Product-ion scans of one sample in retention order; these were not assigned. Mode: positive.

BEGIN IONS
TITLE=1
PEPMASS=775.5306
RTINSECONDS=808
191.114 7
221.082 9
235.092 6
239.087 9
247.055 7
249.080 9
265.068 8
267.084 33
268.092 9
285.097 7
335.212 7
381.208 7
552.278 8
607.409 8
663.400 23
664.407 12
717.533 16
718.537 8
772.584 9
773.563 13
773.607 13
775.534 100
END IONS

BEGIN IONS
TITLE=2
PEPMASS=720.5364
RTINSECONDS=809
122.097 9
221.042 5
234.149 16
278.139 27
279.168 6
324.145 16
384.151 6
415.141 6
436.263 17
452.297 7
454.282 6
493.397 9
496.287 16
497.295 14
502.371 11
548.394 6
608.416 12
716.558 6
717.453 7
717.644 7
718.561 12
720.534 100
END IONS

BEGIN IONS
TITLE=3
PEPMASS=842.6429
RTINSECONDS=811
179.096 17
235.098 20
236.100 17
279.087 46
297.095 23
298.089 24
307.263 16
503.238 20
522.175 29
551.503 28
565.240 25
589.464 20
622.371 17
730.516 23
733.478 42
734.487 26
785.577 47
786.587 25
838.563 26
840.467 17
840.626 37
842.646 100
END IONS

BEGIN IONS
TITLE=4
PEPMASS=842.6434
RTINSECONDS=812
207.097 50
235.094 40
279.084 74
280.083 38
297.095 60
409.227 26
503.240 50
522.179 44
551.509 24
561.340 46
565.241 58
566.244 24
604.439 25
673.476 26
730.519 32
733.476 68
734.476 33
785.581 57
838.563 37
839.680 42
840.508 25
842.636 100
END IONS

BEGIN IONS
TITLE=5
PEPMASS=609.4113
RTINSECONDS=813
114.057 6
234.190 5
236.891 5
284.255 4
369.205 8
590.564 5
606.420 5
606.584 4
607.424 3
609.414 100
END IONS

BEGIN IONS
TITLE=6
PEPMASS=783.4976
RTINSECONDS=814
111.023 8
205.085 8
235.097 10
279.091 11
371.274 8
403.247 6
461.186 6
525.068 7
674.465 9
675.444 8
744.424 8
779.515 14
780.509 5
781.529 10
781.572 7
781.643 9
783.503 100
END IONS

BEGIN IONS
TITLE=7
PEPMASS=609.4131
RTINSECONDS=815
122.066 3
145.102 3
200.004 2
210.140 3
263.238 4
284.263 2
285.009 3
310.117 3
340.314 2
369.201 3
371.363 3
379.692 3
420.271 2
441.230 3
499.240 3
567.324 2
602.398 2
606.442 3
607.438 2
607.508 3
609.416 100
END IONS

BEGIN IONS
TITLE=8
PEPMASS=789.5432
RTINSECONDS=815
161.098 7
207.106 10
236.093 5
362.239 5
370.249 5
496.246 5
547.275 5
548.382 6
562.334 5
565.304 5
633.150 5
674.467 5
677.425 14
678.439 8
679.456 5
682.083 5
729.535 5
760.354 6
786.531 5
786.592 14
787.586 16
789.550 100
END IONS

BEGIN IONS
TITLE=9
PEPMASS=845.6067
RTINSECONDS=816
207.101 3
217.085 4
235.096 9
261.074 4
279.086 21
297.096 12
298.103 3
504.243 3
565.246 4
566.248 3
673.464 8
674.470 4
733.488 6
734.486 7
735.493 3
785.584 10
786.593 7
787.599 3
842.643 9
843.525 5
843.650 10
845.611 100
END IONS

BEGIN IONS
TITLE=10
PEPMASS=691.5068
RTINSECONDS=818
115.092 8
151.086 9
465.241 10
467.259 24
577.370 9
578.369 5
579.384 30
580.382 13
581.370 7
610.899 8
687.460 10
687.514 8
688.587 7
688.870 7
689.495 81
689.601 10
691.508 100
END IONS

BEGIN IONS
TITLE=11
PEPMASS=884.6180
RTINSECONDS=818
217.103 8
302.170 7
346.161 20
374.156 24
392.168 9
531.242 13
532.242 7
548.249 15
549.246 28
591.263 22
592.263 15
593.279 12
600.283 8
608.255 17
609.275 41
770.434 9
772.503 10
824.623 22
880.693 7
881.606 19
881.654 11
884.621 100
END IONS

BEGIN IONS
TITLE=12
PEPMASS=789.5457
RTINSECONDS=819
189.091 5
207.102 8
217.088 4
233.081 5
235.096 5
251.091 6
261.076 5
279.086 31
280.089 4
297.097 11
353.159 3
505.276 4
565.299 3
617.401 8
618.406 3
677.427 11
678.425 3
729.527 16
730.535 9
786.589 11
787.590 6
789.550 100
END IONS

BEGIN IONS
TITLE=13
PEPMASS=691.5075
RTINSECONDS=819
116.052 4
198.991 4
317.148 3
383.362 3
415.217 5
465.267 8
578.378 3
579.382 30
580.392 9
620.231 5
638.572 4
688.486 5
689.497 30
691.513 100
END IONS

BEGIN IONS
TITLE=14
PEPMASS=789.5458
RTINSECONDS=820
189.091 3
207.099 7
217.084 4
233.079 6
235.097 5
251.091 5
261.075 7
279.087 29
280.090 7
297.098 11
317.169 3
505.273 4
506.284 3
617.401 12
618.404 7
677.421 6
678.431 3
729.526 16
730.534 8
786.584 10
787.585 8
789.550 100
END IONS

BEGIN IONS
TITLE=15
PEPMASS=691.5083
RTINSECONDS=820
308.312 5
449.249 4
465.297 3
467.247 6
468.261 6
577.376 5
578.372 4
579.386 17
580.386 12
631.235 4
650.155 3
650.354 3
663.433 3
687.514 3
687.612 3
688.494 5
689.497 35
691.510 100
END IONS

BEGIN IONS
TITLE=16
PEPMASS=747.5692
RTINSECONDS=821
371.191 6
406.335 7
460.402 4
505.355 6
506.316 5
523.325 12
524.329 4
635.448 27
636.449 12
637.449 4
709.375 18
710.386 13
711.362 5
743.564 5
744.551 6
744.606 7
745.453 5
745.549 29
747.573 100
END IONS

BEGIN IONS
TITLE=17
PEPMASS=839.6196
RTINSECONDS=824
190.125 31
207.106 26
244.143 30
251.087 28
261.077 47
269.095 23
279.087 100
297.094 74
503.246 58
504.249 34
565.239 44
651.468 25
652.481 25
673.462 48
730.512 24
733.492 59
785.581 21
836.565 20
837.554 26
837.604 30
837.700 22
839.626 50
END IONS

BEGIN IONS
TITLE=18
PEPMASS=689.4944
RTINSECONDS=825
177.166 9
268.100 9
279.114 7
308.144 10
308.319 7
353.116 5
459.308 7
465.246 12
468.256 6
567.948 9
577.370 33
578.380 13
579.387 18
605.429 5
668.609 13
686.435 11
686.548 16
687.438 10
687.552 21
689.495 100
END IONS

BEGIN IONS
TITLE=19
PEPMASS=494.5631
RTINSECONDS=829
116.053 7
117.054 3
118.049 3
231.975 2
241.962 2
242.290 4
270.312 14
271.320 3
343.216 2
476.433 3
491.181 2
491.256 2
491.462 3
492.257 13
494.569 100
END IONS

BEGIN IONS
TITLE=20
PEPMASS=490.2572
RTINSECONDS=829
116.052 56
229.973 43
232.087 14
270.317 10
341.226 10
342.231 14
488.433 9
490.261 100
END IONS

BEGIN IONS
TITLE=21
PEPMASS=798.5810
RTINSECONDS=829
136.111 6
205.097 7
359.265 7
427.790 7
462.213 5
574.344 9
686.464 10
687.466 7
687.512 5
742.515 5
794.539 8
795.581 6
796.615 8
798.585 100
END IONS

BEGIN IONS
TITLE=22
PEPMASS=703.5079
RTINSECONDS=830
165.131 4
211.759 4
367.139 3
461.245 3
479.258 8
510.431 3
535.316 3
536.323 3
591.395 23
592.387 12
593.375 3
593.414 4
700.547 5
700.603 2
701.480 4
701.542 6
701.604 4
703.514 100
END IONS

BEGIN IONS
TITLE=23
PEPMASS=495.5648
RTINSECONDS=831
116.053 35
118.047 12
231.976 14
232.979 11
233.970 7
242.290 7
270.314 15
271.317 13
298.347 6
343.227 11
492.258 31
493.259 37
495.571 100
END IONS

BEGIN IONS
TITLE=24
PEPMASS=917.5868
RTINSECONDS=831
116.054 40
229.974 29
230.977 7
231.969 20
239.970 9
241.970 8
341.226 6
342.231 6
343.225 8
358.980 38
359.989 6
360.976 11
490.261 100
491.263 26
492.260 49
493.267 12
494.258 10
525.206 7
857.589 8
915.586 9
915.686 8
917.594 43
END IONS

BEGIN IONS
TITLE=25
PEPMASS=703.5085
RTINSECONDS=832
146.121 3
200.073 2
338.109 1
367.136 3
368.164 2
461.255 3
472.862 2
479.262 9
480.265 5
481.257 2
536.315 2
591.387 29
592.391 5
593.396 7
636.940 2
647.453 1
660.397 2
700.548 2
701.540 4
701.620 2
703.512 100
END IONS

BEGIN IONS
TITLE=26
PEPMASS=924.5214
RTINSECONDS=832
231.975 18
492.258 13
525.215 60
526.213 34
527.218 21
528.234 13
543.224 30
544.223 25
545.228 16
555.189 38
559.219 23
560.224 28
561.221 17
587.214 55
588.217 30
589.216 17
629.226 25
646.232 39
647.233 30
920.585 13
921.573 20
924.529 100
END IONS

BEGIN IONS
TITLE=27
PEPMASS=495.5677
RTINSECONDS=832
116.052 32
118.045 13
231.968 10
242.287 14
270.315 21
298.347 9
299.347 9
301.136 11
318.792 13
492.258 34
492.820 11
493.260 39
495.567 100
END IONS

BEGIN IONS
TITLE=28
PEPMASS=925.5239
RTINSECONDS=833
525.213 65
526.213 25
527.211 13
543.223 43
544.226 25
545.220 15
555.185 30
556.189 16
557.197 19
559.222 9
560.224 17
561.227 17
565.237 13
587.215 91
588.214 35
589.214 35
590.211 13
629.223 26
630.227 16
646.229 46
647.230 21
925.527 100
END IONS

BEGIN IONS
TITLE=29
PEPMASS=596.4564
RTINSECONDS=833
119.083 12
133.106 11
143.085 10
145.103 16
150.102 9
153.127 23
157.098 16
159.116 9
172.123 10
179.141 12
183.119 13
188.153 10
197.128 15
211.150 10
219.180 12
221.129 12
223.150 12
239.175 9
382.283 9
504.398 39
505.398 24
596.459 100
END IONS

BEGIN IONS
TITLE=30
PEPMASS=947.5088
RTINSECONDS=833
521.215 29
522.224 9
543.224 53
544.232 36
545.228 34
553.191 8
556.204 9
561.167 9
581.197 19
583.205 15
609.196 76
610.199 39
611.196 27
612.200 9
653.225 9
668.209 20
669.212 21
670.214 15
821.509 14
822.517 11
945.725 15
947.511 100
END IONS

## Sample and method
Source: Cyanobacteria
Acquired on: maXis
Preparation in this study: Crude extracts of field-collected cyanobacteria analysed by LC-MS/MS on a Bruker maXis instrument.
Material: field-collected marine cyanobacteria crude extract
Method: maXis LC-MS/MS
Dataset: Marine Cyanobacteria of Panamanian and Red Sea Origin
